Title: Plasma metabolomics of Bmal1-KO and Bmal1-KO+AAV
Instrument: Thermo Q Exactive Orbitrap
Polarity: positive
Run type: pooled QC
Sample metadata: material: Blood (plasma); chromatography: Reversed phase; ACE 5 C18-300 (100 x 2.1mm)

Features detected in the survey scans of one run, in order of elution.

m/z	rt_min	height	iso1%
179.971	0.89	2.6e4	-
107.950	0.90	8.0e4	-
125.960	0.90	4.0e4	-
120.981	0.90	2.5e4	-
202.987	0.90	2.2e4	-
89.523	0.90	2.1e4	-
131.974	0.90	2.1e4	-
107.086	0.90	4.1e4	-
122.079	0.91	5.2e4	-
91.028	0.91	3.4e4	-
70.066	0.91	2.2e5	-
138.052	0.91	1.4e5	-
117.068	0.91	4.2e4	-
88.525	0.93	2.8e4	-
156.042	0.93	8.5e4	15
129.052	0.93	5.0e4	-
83.022	0.93	4.6e4	-
183.988	0.93	2.6e4	-
104.107	0.94	1.4e5	-
160.060	0.94	5.8e4	-
185.982	0.94	1.2e5	-
144.956	0.95	1.5e5	-
156.966	0.95	1.5e5	-
172.977	0.95	1.0e5	-
173.051	0.95	6.4e4	-
154.966	0.95	6.3e4	-
159.963	0.95	4.7e4	-
123.093	0.95	4.0e4	-
258.182	0.95	3.5e4	-
181.049	0.95	2.1e4	-
275.191	0.95	3.8e4	-
110.009	0.96	1.6e5	-
291.165	0.96	1.2e5	-
274.155	0.96	1.1e5	16
425.252	0.96	2.2e4	-
409.278	0.96	2.2e4	-
139.067	0.96	1.2e5	-
184.057	0.96	8.0e4	-
182.962	0.96	3.5e4	-
85.102	0.96	3.4e4	-
141.103	0.96	3.0e4	-
89.940	0.96	2.6e4	-
118.069	0.96	2.4e4	-
133.086	0.96	2.3e4	-
90.098	0.96	2.1e4	-
132.077	0.97	2.3e5	-
98.060	0.97	2.3e4	-
270.135	0.97	7.3e4	-
134.089	0.97	5.1e4	-
248.154	0.97	1.1e5	-
70.013	0.97	8.4e4	-
208.943	0.98	3.3e4	-
129.054	0.98	2.6e4	-
253.126	0.98	1.1e5	-
257.146	0.98	3.7e4	-
79.520	0.98	2.9e4	-
115.063	0.99	1.5e5	-
230.143	0.99	1.1e5	23
433.077	0.99	2.2e4	-
252.125	0.99	1.1e5	-
233.132	0.99	6.2e4	10
126.052	0.99	3.5e4	-
112.006	1.00	2.9e4	-
142.961	1.00	2.6e4	-
111.009	1.00	2.1e4	-
120.074	1.00	6.1e4	-
88.525	1.00	3.6e4	-
152.022	1.00	1.2e5	-
184.071	1.01	5.7e4	-
127.080	1.02	2.3e4	-
274.082	1.02	1.7e5	9
258.109	1.02	7.2e4	-
121.028	1.02	3.2e4	-
126.972	1.02	2.6e4	-
124.094	1.03	2.3e4	-
113.964	1.03	1.2e5	-
140.995	1.03	8.2e4	-
118.517	1.03	6.8e4	-
238.966	1.03	4.2e4	-
144.049	1.03	3.4e4	-
107.009	1.03	2.9e4	-
184.960	1.03	2.7e4	-
105.070	1.03	2.4e4	-
207.016	1.03	2.3e4	-
209.964	1.03	2.3e4	-
110.528	1.03	2.2e4	-
283.085	1.04	1.7e5	10
299.059	1.04	1.5e5	12
232.979	1.04	6.6e4	-
262.129	1.04	4.2e4	-
159.963	1.04	3.8e4	-
222.994	1.04	3.5e4	-
237.146	1.04	3.1e4	-
184.099	1.04	2.9e4	-
237.958	1.04	2.9e4	-
116.014	1.04	2.2e4	-
127.522	1.04	2.2e4	-
121.032	1.04	3.2e4	-
205.085	1.04	2.3e4	-
278.102	1.05	4.4e4	-
